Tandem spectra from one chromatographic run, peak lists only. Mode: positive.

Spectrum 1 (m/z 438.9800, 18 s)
403.007 100
381.024 14
404.010 11
80.948 10
199.991 5
62.982 4
96.922 3
135.003 3
207.014 3
255.033 3
82.945 2
164.930 2
112.895 2

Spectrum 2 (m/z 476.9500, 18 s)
403.007 100
381.025 92
359.043 38
96.922 23
112.896 22
199.991 20
404.010 20
418.982 11
269.048 10
114.893 9
98.919 9
180.905 8
80.948 7
255.032 7
331.044 7
287.057 7
323.020 7
135.003 6
191.041 5
337.040 5
353.037 4
62.982 3
382.035 3
405.019 3
380.977 3

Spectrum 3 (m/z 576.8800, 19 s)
403.007 100
396.992 76
112.896 69
96.922 41
337.063 34
460.964 32
315.080 30
234.985 27
114.893 26
359.050 24
381.032 24
80.949 21
98.920 18
191.043 17
150.978 15
164.932 15
162.052 15
135.004 12
250.958 8
397.997 7
180.906 7
353.038 7
418.987 6
518.935 5
375.021 5
104.108 5
280.095 5
225.164 5

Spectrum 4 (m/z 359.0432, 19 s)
359.043 100
269.048 48
199.991 17
287.058 15
301.037 11
204.024 11
132.003 8
255.032 8
62.982 7
257.048 7
270.051 5
315.052 4
138.053 4
226.006 4
134.019 4
146.019 3
160.034 3
189.061 2
302.041 2
341.033 1
178.008 1
175.045 1
313.037 1
243.033 1
112.895 1
271.065 1
288.061 1
228.021 1

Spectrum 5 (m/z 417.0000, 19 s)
381.025 100
199.991 28
382.029 12
359.043 10
255.032 9
323.020 7
337.035 6
269.048 5
62.982 3
353.031 3
226.045 3

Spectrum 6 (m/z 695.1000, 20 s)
359.043 100
337.061 51
315.080 48
403.007 23
269.048 20
360.046 13
204.024 12
287.058 10
695.096 9
199.990 9
301.037 7
316.082 6
338.071 6
279.055 4
203.077 4
112.897 4
381.032 4
132.005 4
404.018 4
358.980 3
396.998 3
257.052 3
138.054 3
255.035 3
270.053 2

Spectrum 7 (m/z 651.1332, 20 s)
315.079 100
359.043 48
316.082 14
269.048 7
360.047 6
287.058 3
182.042 3
199.991 2

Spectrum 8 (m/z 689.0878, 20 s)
353.035 100
315.079 91
396.998 33
354.038 14
316.083 11
337.061 10
355.035 8
331.052 6
398.001 4
689.079 4
257.078 3
375.021 3
315.027 3
220.002 3
352.973 3
182.044 2
263.044 2
359.048 2
403.015 2
399.008 2

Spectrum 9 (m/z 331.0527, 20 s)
331.053 100
287.054 16
225.054 12
243.065 10
269.044 6
305.064 6
56.965 5
199.075 4
164.931 4
261.079 2
288.062 2
164.025 2
125.109 2
142.019 2
181.067 2
201.057 2
211.072 2
217.090 2
172.030 1
144.034 1
200.025 1
162.009 1
213.056 1
126.024 1
251.038 1
231.068 1
182.015 1
82.945 1

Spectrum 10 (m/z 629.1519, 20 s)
337.061 100
315.079 14
338.064 13
204.024 7
279.055 4
203.077 3
247.066 3

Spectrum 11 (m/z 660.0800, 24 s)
315.079 100
316.082 11
369.008 10
276.148 4

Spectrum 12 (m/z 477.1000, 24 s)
381.025 100
359.044 83
302.018 76
346.009 62
375.010 48
112.099 44
331.050 32
132.103 28
199.994 21
269.051 12
347.017 10
172.031 10
86.097 10
403.014 10
287.060 10
176.068 9
133.098 9
303.027 7
243.066 6
142.950 6
140.070 5
193.020 5
84.047 5
58.935 5
121.894 5
61.927 4

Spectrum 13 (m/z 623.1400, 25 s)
331.044 100
287.054 41
243.066 21
332.048 14
225.058 13
305.070 12
269.048 10
257.077 8
199.077 4
349.060 4
315.082 3
263.154 2
348.938 2
256.812 2

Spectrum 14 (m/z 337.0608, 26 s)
337.061 100
204.024 26
279.056 15
132.003 14
218.076 13
203.077 12
175.045 7
138.053 6
233.051 6
178.009 6
247.066 6
217.056 5
146.021 5
210.050 4
176.068 4
221.087 4
215.090 4
62.982 4
164.029 3
160.037 3
267.045 2
261.046 2
280.063 2
205.029 2
221.053 2
235.069 2
174.089 2
189.064 1

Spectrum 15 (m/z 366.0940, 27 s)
264.988 100
324.001 79
366.095 76
239.009 35
230.081 29
188.070 23
229.101 20
247.111 18
280.011 18
251.979 15
144.081 14
281.995 13
238.005 12
202.089 12
222.957 12
156.083 11
236.973 10
158.961 10
283.002 10
221.002 10
196.978 9
184.078 9
203.056 9
210.053 9
166.088 8
181.953 8
120.082 8
258.116 8

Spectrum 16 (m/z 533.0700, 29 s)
324.000 100
264.988 48
325.008 16
280.014 14
367.996 14
369.117 14
222.046 8
353.032 7
281.997 6
239.010 5
283.001 4
184.862 4
238.003 4
195.118 4
358.781 4
251.983 4
139.093 3
86.912 3
200.014 3

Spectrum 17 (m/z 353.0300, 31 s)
353.031 100
311.035 22
267.049 17
96.958 15
265.052 13
215.090 13
309.041 11
251.012 11
293.029 5
183.992 5
123.983 5
337.017 4
134.999 4
197.080 4
309.008 4
186.007 4
167.996 3
326.217 3
237.062 3
210.008 3
166.089 3
65.929 2
115.957 2
53.907 2

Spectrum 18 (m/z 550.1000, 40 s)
188.071 100
205.097 35
146.060 13
189.074 13
302.018 10
346.009 7
112.100 7
206.103 5
347.021 2

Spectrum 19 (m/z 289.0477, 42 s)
261.054 100
279.064 41
217.065 19
262.058 15
235.075 10
192.033 9
215.052 8
174.023 7
243.048 5
261.028 5
84.961 5
280.073 5
56.966 5
233.062 4
85.029 2

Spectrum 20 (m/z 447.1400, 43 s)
261.054 100
279.064 36
262.061 13
447.144 11
430.115 10
217.068 10
188.073 5
402.117 5
235.078 4
316.064 4
192.035 4
146.061 3
243.050 2
65.913 2
270.736 2
80.881 2

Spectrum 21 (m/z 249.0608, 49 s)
249.061 100
226.954 90
203.941 56
208.943 54
188.073 25
185.931 21
230.141 16
137.061 8
233.086 6
227.959 6
84.960 5
232.930 5
229.884 5
146.062 4

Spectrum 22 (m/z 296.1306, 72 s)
120.081 100
166.086 60
121.084 31
84.045 26
167.092 21
254.911 16
130.051 12
272.925 5
255.019 5
232.099 5
274.920 5
132.067 5
149.061 4
81.070 4
186.093 4
273.924 4
187.097 3
85.049 3
160.062 3
162.067 3
233.103 3
256.910 3
255.912 3
95.086 3
57.071 3
67.055 2
103.055 2
171.035 2

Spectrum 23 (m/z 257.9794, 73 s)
234.951 100
194.019 29
104.107 26
62.982 21
217.963 16
194.945 12
125.937 7
235.952 6
257.983 6
236.952 6
252.965 6
166.026 6
112.006 3
59.993 3
243.268 3
56.965 3

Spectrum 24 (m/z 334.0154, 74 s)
287.984 100
224.023 79
305.994 37
180.036 20
242.037 19
288.990 16
196.030 16
206.015 9
225.028 7
178.019 7
198.046 6

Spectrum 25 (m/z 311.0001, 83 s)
287.985 100
224.023 98
305.994 40
242.037 23
206.016 22
178.020 20
196.031 19
180.035 19
198.046 10
105.034 8
225.028 7
288.990 5
269.978 5
259.232 5
252.953 5
149.151 4
143.828 4

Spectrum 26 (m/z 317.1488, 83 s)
212.107 100
240.105 91
282.116 48
239.118 40
241.108 25
254.121 22
240.121 20
254.036 17
244.135 10
299.141 10
213.112 9
272.130 7
85.029 6
210.044 5
182.012 5
300.013 5
135.832 5
106.994 5

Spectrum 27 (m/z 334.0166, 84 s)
287.984 100
224.023 94
305.995 40
206.015 25
242.038 21
178.020 19
180.035 9
196.029 9
254.035 8
198.047 8
269.976 6
294.920 5
225.030 5
86.065 4
58.084 4
56.965 3
58.944 3

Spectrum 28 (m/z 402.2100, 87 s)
202.108 100
123.118 26
145.051 12
212.130 7
304.273 6
103.060 6
94.065 6
107.118 5

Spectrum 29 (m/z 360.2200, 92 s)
146.098 100
360.219 42
123.118 29
102.092 9
106.068 9
259.075 6
115.041 6
338.915 6
123.110 5
234.024 5
341.311 5
145.104 5
147.103 4
193.778 4

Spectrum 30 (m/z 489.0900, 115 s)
212.118 100
301.072 99
279.090 41
204.047 19
302.075 16
119.062 8
213.124 7
94.066 7
124.088 7
301.040 5
303.071 3
156.013 3
102.092 3
280.095 3
108.045 2
146.070 2

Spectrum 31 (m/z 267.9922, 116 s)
199.028 100
262.989 40
181.017 36
217.042 13
200.033 9
184.006 7
201.045 4
183.035 4
244.982 4
57.071 4
95.086 4
73.029 4
81.070 3
163.008 3
56.965 3
226.957 2
109.102 2
149.003 2
168.139 2
182.022 2
198.122 2

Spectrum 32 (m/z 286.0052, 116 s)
199.028 100
262.989 69
280.999 60
181.017 37
217.039 15
244.982 11
263.996 10
184.006 7
200.034 4
282.005 4
263.908 4
183.036 4
165.996 4
185.126 3
202.110 2
117.087 2

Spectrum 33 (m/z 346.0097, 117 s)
112.099 100
302.018 37
70.065 20
217.027 15
172.032 15
162.011 10
243.009 9
186.047 7
113.103 7
174.010 5
99.092 5
230.001 5
262.993 5
230.037 4
132.947 4
303.025 4
212.026 4
346.014 4
158.015 4
130.967 4
99.948 4
199.032 3
157.007 3
132.983 3
258.032 3
72.938 3
150.994 3
114.972 3

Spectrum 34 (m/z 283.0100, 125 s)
265.980 100
223.970 97
267.978 85
225.968 72
143.073 31
117.057 24
266.984 17
224.973 12
237.002 7
158.084 7
239.000 6
187.063 5
209.991 5
169.052 5
283.006 3
195.976 3
197.974 3
211.989 3
145.052 2

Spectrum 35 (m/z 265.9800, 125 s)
223.970 100
225.968 81
117.057 50
143.073 38
265.980 34
220.909 15
224.977 10
187.064 9
223.950 5
95.086 5
145.053 5
169.053 4
221.907 4
197.975 3
123.118 3
109.102 3
57.071 3
81.071 3
203.942 2
83.019 2

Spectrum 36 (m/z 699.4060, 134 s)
202.107 100
216.123 45
123.118 27
145.051 18
84.081 16
203.111 12
159.067 8
284.188 7
616.655 5
383.390 5
165.957 5
485.291 5
81.071 4
152.145 4

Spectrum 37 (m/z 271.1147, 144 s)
271.115 100
85.028 2
81.070 1
111.081 1
109.102 1
95.086 1

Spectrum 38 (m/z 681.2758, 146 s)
152.071 100
429.166 70
285.122 66
267.117 32
224.107 22
430.168 20
286.126 19
284.128 14
301.154 13
411.162 11
266.121 9
153.076 8
102.056 8
376.124 6
383.164 5
299.143 4
101.024 4
283.147 4
348.127 3
268.121 3
225.105 3
96.082 3
335.143 2
204.068 2
365.156 2
238.123 2
239.119 2
203.085 2

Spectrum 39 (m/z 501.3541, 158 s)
102.091 100
501.354 44
123.118 11
118.088 8
103.095 6
84.081 3
128.108 3
81.070 3
184.172 2
124.113 2
228.157 2

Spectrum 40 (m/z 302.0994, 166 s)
256.100 100
255.113 72
194.944 24
241.047 23
257.102 18
284.094 11
212.954 10
228.104 10
130.051 9
284.187 8
163.111 8
240.092 8
237.910 7
241.099 7
283.109 7
102.092 6
112.100 5
72.081 5
208.887 4
81.071 4

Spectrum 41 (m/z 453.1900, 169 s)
453.186 100
210.107 3
298.130 3
83.929 3
98.109 3

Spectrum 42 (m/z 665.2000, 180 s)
333.062 100
355.046 16
334.064 14
355.127 11
323.106 10
356.050 3

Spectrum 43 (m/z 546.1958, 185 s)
459.135 100
441.125 86
172.945 41
460.146 31
190.956 30
442.133 14
299.240 12
495.158 9
361.172 9
273.223 9
281.229 8
195.961 8
423.123 8
530.439 8
350.042 8
196.180 7
154.933 7
73.026 6
59.075 5

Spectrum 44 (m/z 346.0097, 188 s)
215.118 100
112.100 56
302.024 22
315.133 18
101.024 11
217.030 10
269.133 9
172.032 9
230.001 6
70.066 6
174.010 6
216.123 4
113.104 4
212.026 4
186.047 3
230.037 3
58.066 3
301.158 3
123.118 3
243.009 3
255.116 3
116.952 3
130.968 2
303.026 2
329.152 2
346.013 2
132.946 2
162.010 2

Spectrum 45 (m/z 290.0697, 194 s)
267.053 100
285.064 76
201.055 52
268.061 14
241.078 12
56.966 11
286.069 7
267.028 6
101.060 5
202.061 5
252.034 4
253.198 4
290.074 4
249.045 3
81.071 3
85.066 3
52.063 2
62.990 2

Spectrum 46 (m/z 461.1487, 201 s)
415.143 100
341.107 39
416.154 20
342.115 8
202.110 7
131.003 6
112.992 5
149.014 4
123.118 4
110.945 4
99.006 4
112.984 4
366.156 4
197.924 3

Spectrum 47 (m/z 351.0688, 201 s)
305.036 100
197.081 33
241.074 26
323.053 24
287.027 22
306.044 15
262.993 14
199.031 13
328.057 6
225.082 4
223.067 4
198.022 4
181.019 4
96.882 3
72.960 3
70.929 2

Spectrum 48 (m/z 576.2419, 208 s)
471.173 100
489.182 46
172.945 39
472.185 29
190.956 25
213.970 19
195.961 12
490.192 12
435.155 12
453.167 10
142.939 9
133.087 9
154.934 8
250.787 6
208.227 6
215.918 6
60.060 5
59.022 5
58.890 5

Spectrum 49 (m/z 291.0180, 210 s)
133.065 100
160.060 65
132.066 45
268.002 31
55.935 18
286.013 14
209.997 14
224.016 12
194.003 12
183.011 11
224.041 10
134.069 10
228.008 10
225.046 8
269.009 7
223.980 6
105.071 6
86.060 4
167.988 4
243.056 3
179.989 3
114.056 3
267.068 2
184.016 2

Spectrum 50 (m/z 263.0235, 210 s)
133.065 100
196.018 87
209.997 79
240.012 53
258.022 38
55.935 34
228.012 25
214.031 13
212.987 13
223.979 11
123.082 11
219.176 9
122.073 9
197.024 8
257.063 8
263.026 7
135.119 7
167.074 7
134.069 7
149.887 6
130.067 6
55.929 5
135.016 5

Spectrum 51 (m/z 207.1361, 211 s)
84.960 100
143.997 47
102.970 22
125.986 16
120.981 8
191.070 6
162.007 5
207.136 5
115.965 3
203.939 3
184.969 2

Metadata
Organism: Homo sapiens
MS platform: Q Exactive
Preparation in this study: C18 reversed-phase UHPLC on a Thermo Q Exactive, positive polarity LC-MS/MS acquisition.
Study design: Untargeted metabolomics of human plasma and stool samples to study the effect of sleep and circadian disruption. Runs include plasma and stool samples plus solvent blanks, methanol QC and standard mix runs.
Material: blood plasma
Method: C18 RP-UHPLC, positive mode, Q Exactive
Study: ONR HumanStudy
